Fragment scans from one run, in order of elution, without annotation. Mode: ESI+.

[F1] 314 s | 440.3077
moz = { 369.2475, 387.2590, 351.2369, 405.2688, 95.0868, 81.0711, 105.0715, 157.1042, 145.1037, 119.0874, 131.0878, 171.1187, 223.1518, 169.1031, 93.0712, 309.1890, 109.1029, 101.0613, 107.0872, 197.1359, 177.0567, 209.1357, 123.0823, 195.1199, 55.0552, 79.0554, 333.2265, 227.1482 };
y = { 100, 77, 56, 48, 28, 17, 16, 16, 14, 14, 14, 11, 11, 11, 11, 10, 10, 10, 10, 10, 9, 9, 9, 9, 9, 9, 8, 8 };

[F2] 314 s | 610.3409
moz = { 180.1046, 303.1747, 181.1081, 124.0776, 304.1781, 478.2675, 138.0935, 126.0239, 514.2917, 164.0728, 335.2408, 120.0825, 485.2550, 460.2548, 484.2504, 496.2758, 125.0806 };
y = { 100, 40, 26, 26, 20, 10, 7, 7, 7, 6, 5, 5, 5, 4, 3, 3, 3 };

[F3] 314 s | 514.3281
moz = { 124.0446, 478.3127, 460.2950, 337.2581, 126.0236, 95.0872, 147.1193, 93.0712, 159.1196, 105.0715, 107.0871, 496.3166, 319.2467, 119.0873, 145.1031, 81.0710, 157.1034, 107.0177, 109.1028, 161.1348, 91.0556, 133.1028, 335.2402, 355.2682, 79.0553, 209.1351, 199.1510, 175.1144 };
y = { 100, 17, 17, 15, 9, 9, 8, 8, 8, 7, 7, 7, 7, 6, 6, 6, 6, 6, 6, 6, 5, 5, 5, 5, 5, 5, 5, 4 };

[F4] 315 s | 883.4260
moz = { 308.0722, 137.0618, 617.2594, 70.0662, 72.0819, 86.0977, 351.0911, 84.0820, 293.1535, 115.0883, 883.4265, 267.1734, 250.1476, 129.1039, 98.0614, 110.0732, 293.0470, 265.0540, 84.0456, 120.0825, 422.1638, 439.1938, 325.1123, 179.0731, 136.0776, 56.0506, 91.0554, 187.0418 };
y = { 100, 69, 47, 45, 40, 33, 32, 32, 27, 24, 22, 20, 16, 15, 15, 15, 14, 13, 12, 11, 11, 11, 9, 9, 8, 7, 7, 7 };

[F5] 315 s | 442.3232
moz = { 371.2632, 353.2523, 389.2740, 95.0870, 335.2421, 211.1514, 137.0617, 145.1034, 81.0710, 159.1195, 252.1904, 157.1035, 107.0869, 131.0878, 105.0716, 133.1030, 155.0878, 93.0714, 119.0875, 197.1356, 270.2014, 143.0873, 183.1201, 147.1192, 169.1036, 55.0553, 271.1732, 253.1989 };
y = { 100, 86, 42, 27, 21, 21, 17, 14, 13, 12, 12, 12, 11, 11, 11, 10, 10, 10, 9, 9, 9, 8, 8, 8, 8, 8, 8, 7 };

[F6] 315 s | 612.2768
moz = { 126.0239, 180.1047, 479.2686, 478.2633, 515.2926, 336.2454, 335.2421, 514.2908, 124.0448, 209.1356, 208.0668, 303.1742, 181.1079, 227.1469, 126.0568, 157.1037, 204.0894, 461.2589, 304.1783, 460.2570, 124.0778, 337.2562, 496.2720, 183.1196, 199.1518, 84.0456, 532.3209, 497.2742 };
y = { 100, 71, 63, 38, 37, 35, 30, 28, 28, 27, 26, 25, 23, 21, 20, 20, 19, 18, 16, 16, 16, 15, 15, 15, 15, 15, 14, 12 };

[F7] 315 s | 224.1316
moz = { 224.1313, 93.0713, 165.0571, 121.0666, 79.0555, 91.0556, 58.0662, 60.0818, 119.0510, 95.0505, 113.9654, 105.0462, 155.9766, 200.9757, 159.9713, 103.0558, 177.9588, 72.9379, 77.0398 };
y = { 100, 66, 36, 20, 18, 16, 14, 10, 8, 7, 6, 5, 4, 4, 4, 3, 3, 2, 2 };

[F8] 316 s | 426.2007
moz = { 165.0934, 301.1845, 203.1097, 426.2003, 126.0239, 137.0981, 283.1736, 372.2653, 189.0941, 149.0984, 109.1030, 373.2792, 95.0871, 93.0712, 354.2560, 81.0710, 107.0869, 55.0553, 131.0875, 208.0672, 105.0714, 205.1253, 177.0936, 371.2623, 273.1894, 390.2770, 67.0554, 191.1097 };
y = { 100, 33, 31, 26, 14, 13, 13, 12, 10, 10, 9, 9, 8, 8, 8, 7, 7, 7, 7, 7, 6, 6, 6, 6, 5, 5, 5, 5 };

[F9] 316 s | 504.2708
moz = { 371.2631, 353.2522, 389.2735, 229.1621, 95.0868, 119.0874, 335.2412, 105.0714, 243.1784, 81.0710, 133.1030, 107.0872, 145.1038, 159.1190, 143.0874, 211.1511, 225.1670, 123.0822, 261.1889, 407.2856, 199.1512, 157.1033, 93.0713, 185.1352, 121.1031, 147.1188, 197.1353, 171.1190 };
y = { 100, 21, 14, 10, 9, 8, 8, 7, 7, 7, 6, 6, 5, 5, 5, 5, 5, 5, 5, 5, 4, 4, 4, 4, 4, 4, 4, 4 };

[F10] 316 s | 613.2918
moz = { 462.2738, 126.0238, 480.2844, 498.2955, 337.2570, 209.1355, 516.3050, 319.2466, 227.1465, 199.1510, 208.0667, 159.1192, 157.1035, 227.1817, 213.1671, 107.0871, 119.0873, 185.1353, 105.0715, 145.1035, 81.0711, 171.1194, 133.1032, 93.0713, 95.0869, 147.1191, 183.1195, 211.1511 };
y = { 100, 63, 60, 44, 33, 20, 17, 17, 17, 13, 12, 12, 10, 10, 9, 9, 9, 9, 8, 8, 8, 8, 7, 7, 6, 6, 6, 6 };

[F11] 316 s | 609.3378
moz = { 180.1045, 303.1746, 124.0776, 138.0934, 484.2507, 164.0732, 120.0824, 287.1418, 317.1539 };
y = { 100, 46, 24, 7, 6, 5, 4, 3, 3 };

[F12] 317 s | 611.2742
moz = { 478.2668, 180.1045, 126.0239, 514.2899, 335.2413, 460.2491, 496.2737, 303.1744, 531.3181, 208.0668, 209.1352, 317.2306, 181.1078, 124.0444, 124.0776, 227.1465, 157.1035, 253.1623, 235.1516, 304.1780, 199.1514, 353.2515, 95.0869, 211.1513, 159.1189, 119.0872, 197.1355, 183.1192 };
y = { 100, 81, 72, 64, 58, 36, 27, 25, 24, 20, 17, 17, 17, 16, 16, 15, 14, 13, 13, 13, 12, 12, 11, 11, 10, 10, 9, 9 };

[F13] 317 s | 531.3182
moz = { 478.2644, 126.0238, 335.2409, 514.2887, 124.0446, 460.2538, 496.2747, 235.1513, 317.2310, 227.1462, 353.2513, 208.0669, 209.1358, 169.1039, 253.1629, 171.1190, 95.0868, 183.1192, 119.0872, 157.1039, 145.1031, 199.1512, 81.0711, 159.1193, 85.0659, 133.1028, 211.1502, 229.1617 };
y = { 100, 86, 58, 47, 45, 45, 33, 19, 16, 15, 14, 14, 14, 14, 13, 13, 13, 12, 12, 12, 11, 11, 10, 10, 9, 9, 9, 9 };

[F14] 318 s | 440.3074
moz = { 369.2470, 177.0574, 351.2370, 387.2589, 145.0307, 405.2682, 333.2258, 209.1354, 117.0353, 81.0711, 157.1034, 107.0872, 145.1038, 93.0713, 171.1191, 95.0871, 197.1355, 309.1898, 323.2402, 67.0551, 143.0878, 178.0609, 55.0551, 105.0710, 147.1190, 119.0869, 211.1516, 185.1354 };
y = { 100, 80, 63, 60, 48, 37, 23, 22, 20, 16, 16, 15, 15, 15, 13, 13, 12, 12, 11, 10, 10, 10, 10, 9, 9, 9, 9, 9 };

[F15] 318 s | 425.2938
moz = { 371.2630, 353.2519, 227.1830, 389.2738, 107.0870, 159.1188, 95.0870, 81.0710, 372.2646, 105.0714, 145.1035, 131.0872, 157.1034, 143.0878, 171.1195, 93.0713, 133.1031, 119.0873, 354.2557, 147.1189, 121.1031, 173.1350, 197.1354, 55.0553, 211.1511, 335.2406, 135.1188, 185.1358 };
y = { 100, 80, 53, 40, 24, 23, 22, 21, 21, 21, 20, 18, 16, 16, 16, 16, 15, 15, 13, 13, 13, 13, 12, 12, 12, 12, 11, 10 };

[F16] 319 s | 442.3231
moz = { 371.2631, 353.2524, 389.2735, 335.2419, 211.1513, 95.0868, 159.1190, 81.0711, 157.1035, 119.0872, 145.1033, 93.0713, 177.0571, 105.0717, 131.0876, 107.0872, 121.1030, 169.1035, 133.1027, 197.1353, 407.2861, 67.0553, 109.1030, 183.1196, 185.1352, 143.0877, 137.0619, 225.1662 };
y = { 100, 93, 65, 19, 18, 17, 16, 14, 14, 13, 13, 12, 12, 12, 11, 10, 10, 10, 10, 9, 9, 9, 8, 8, 8, 7, 7, 7 };

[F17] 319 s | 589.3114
moz = { 346.1960, 589.3104, 464.2246, 333.1880, 465.2317, 348.2116, 406.2181, 392.2034, 299.1431, 318.1656, 332.1802, 405.2112, 211.1256, 421.2390, 343.1700, 466.2399, 301.1589, 297.1284, 331.1748, 253.1378, 404.2039, 224.1340, 303.1427, 316.1511, 108.0825, 173.1101, 450.2089, 345.1889 };
y = { 100, 98, 86, 53, 42, 27, 21, 14, 13, 10, 9, 9, 8, 7, 6, 5, 5, 5, 4, 4, 4, 4, 4, 4, 4, 4, 3, 3 };

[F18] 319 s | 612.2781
moz = { 180.1046, 126.0238, 479.2710, 478.2668, 181.1082, 515.2925, 336.2451, 335.2408, 514.2901, 460.2551, 461.2585, 208.0673, 497.2813, 532.3214, 157.1040, 462.2741, 209.1359, 480.2834, 227.1458, 55.0554, 124.0777, 317.2324, 496.2799, 337.2563, 305.1863, 138.0932, 199.1510, 318.2343 };
y = { 100, 64, 43, 37, 27, 25, 24, 20, 19, 13, 13, 12, 10, 10, 9, 9, 9, 9, 9, 8, 8, 7, 7, 7, 7, 7, 7, 7 };

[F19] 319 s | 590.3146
moz = { 590.3132, 465.2289, 346.1960, 464.2245, 347.1995, 333.1875, 466.2365, 348.2118, 334.1914, 406.2167, 349.2147, 343.1705, 407.2217, 299.1432, 405.2100, 211.1260, 318.1644, 332.1803, 392.2037, 319.1680, 421.2402, 393.2047, 300.1475, 301.1577, 304.1488, 225.1398, 108.0822, 422.2454 };
y = { 100, 96, 87, 65, 64, 41, 39, 29, 27, 24, 21, 18, 17, 12, 11, 10, 10, 10, 9, 9, 8, 7, 7, 7, 6, 6, 6, 5 };

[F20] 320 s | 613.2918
moz = { 462.2735, 480.2843, 126.0238, 498.2953, 337.2573, 319.2466, 516.3062, 209.1355, 227.1464, 208.0669, 199.1509, 157.1034, 159.1191, 213.1669, 145.1032, 107.0871, 105.0715, 119.0872, 81.0710, 185.1350, 95.0869, 227.1816, 211.1509, 183.1194, 133.1030, 171.1191, 93.0712, 147.1191 };
y = { 100, 61, 60, 46, 36, 20, 18, 18, 15, 13, 13, 11, 11, 10, 9, 9, 9, 8, 8, 8, 8, 7, 7, 6, 6, 6, 6, 6 };

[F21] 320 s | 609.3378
moz = { 180.1046, 303.1747, 124.0776, 484.2517, 164.0731, 138.0934, 287.1432, 120.0825, 136.0779, 182.0840, 317.1537 };
y = { 100, 49, 21, 16, 12, 7, 7, 4, 4, 4, 4 };

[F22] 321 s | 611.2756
moz = { 180.1046, 478.2683, 126.0239, 514.2905, 335.2415, 460.2561, 496.2791, 303.1749, 208.0668, 531.3184, 227.1464, 317.2307, 209.1356, 353.2511, 124.0776, 157.1036, 235.1516, 183.1196, 305.1895, 181.1075, 253.1623, 225.1671, 197.1350, 138.0933, 199.1512, 119.0872, 55.0553, 185.1354 };
y = { 100, 62, 48, 39, 34, 25, 19, 16, 14, 12, 11, 11, 9, 8, 8, 7, 7, 7, 7, 7, 6, 6, 6, 6, 6, 6, 5, 5 };

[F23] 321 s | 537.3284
moz = { 537.3279, 85.0297, 126.0239, 60.0819, 412.3117, 144.1040, 81.0713, 95.0868, 67.0552, 287.2254, 93.0712, 83.0866, 135.1190, 69.0709, 108.0128, 109.1027, 57.0345 };
y = { 100, 100, 32, 16, 15, 7, 7, 5, 5, 4, 4, 4, 4, 4, 4, 3, 3 };

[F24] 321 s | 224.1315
moz = { 224.1313, 93.0713, 165.0571, 79.0554, 121.0665, 91.0556, 58.0662, 60.0818, 113.9651, 119.0508, 155.9773, 159.9708, 95.0506, 200.9754, 105.0461, 177.9591, 103.0558, 141.9608, 77.0396, 135.1799 };
y = { 100, 68, 37, 22, 22, 20, 13, 9, 5, 5, 5, 4, 4, 4, 4, 4, 3, 3, 2, 2 };

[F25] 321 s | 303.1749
moz = { 180.1046, 124.0776, 303.1733, 257.1323, 138.0934, 120.0826, 243.1533, 285.1268, 121.0904, 96.0822, 229.1369 };
y = { 100, 35, 16, 11, 10, 8, 6, 6, 5, 5, 4 };

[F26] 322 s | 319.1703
moz = { 148.0778, 166.0887, 194.0841, 301.1586, 273.1634, 134.0621, 106.0666, 124.0775, 176.0729, 319.1693, 291.1735, 132.0824, 149.0859, 136.0777, 229.1371, 135.0701 };
y = { 100, 75, 49, 34, 23, 16, 13, 9, 7, 7, 6, 5, 4, 4, 4, 4 };

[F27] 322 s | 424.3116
moz = { 371.2631, 353.2520, 389.2737, 145.1033, 157.1037, 424.3120, 159.1193, 105.0715, 107.0873, 335.2418, 81.0710, 95.0870, 211.1512, 119.0872, 143.0879, 197.1357, 85.0660, 406.2719, 370.2498, 147.1190, 133.1031, 131.0876, 93.0713, 183.1197, 209.1350, 185.1354, 121.1027, 55.0552 };
y = { 100, 41, 31, 12, 12, 11, 11, 10, 10, 10, 9, 9, 8, 7, 7, 7, 7, 7, 7, 6, 6, 6, 6, 6, 6, 6, 6, 6 };

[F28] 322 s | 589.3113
moz = { 589.3102, 346.1960, 464.2245, 333.1881, 465.2323, 348.2116, 406.2179, 318.1650, 299.1434, 392.2021, 405.2100, 332.1803, 211.1260, 421.2416, 466.2408, 301.1608, 108.0825, 404.2027, 331.1714, 447.2191, 297.1292, 253.1380 };
y = { 100, 100, 87, 54, 45, 31, 25, 14, 12, 11, 9, 9, 8, 7, 6, 5, 5, 4, 4, 4, 3, 3 };

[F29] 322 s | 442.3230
moz = { 371.2629, 389.2737, 353.2522, 95.0868, 335.2417, 211.1513, 157.1036, 81.0710, 107.0871, 145.1033, 105.0714, 93.0713, 159.1193, 119.0874, 133.1030, 143.0878, 131.0874, 147.1192, 121.1028, 67.0553, 135.1189, 229.1617, 197.1351, 185.1356, 183.1196, 225.1668, 169.1037, 317.2324 };
y = { 100, 89, 85, 22, 20, 18, 15, 15, 15, 14, 14, 14, 13, 13, 13, 11, 11, 10, 10, 9, 9, 8, 8, 8, 8, 8, 8, 8 };

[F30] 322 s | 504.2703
moz = { 371.2630, 424.3114, 353.2522, 335.2411, 389.2735, 159.1191, 145.1033, 157.1036, 406.3007, 119.0874, 211.1513, 107.0871, 95.0869, 133.1031, 81.0711, 197.1353, 93.0712, 185.1352, 229.1621, 105.0714, 225.1672, 121.1029, 171.1193, 183.1194, 199.1511, 143.0877, 131.0876, 169.1033 };
y = { 100, 46, 43, 16, 8, 8, 8, 7, 6, 6, 6, 5, 5, 5, 5, 5, 4, 4, 4, 4, 4, 4, 4, 4, 4, 4, 4, 4 };

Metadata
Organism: Mus musculus
Mass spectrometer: Q Exactive
Dataset: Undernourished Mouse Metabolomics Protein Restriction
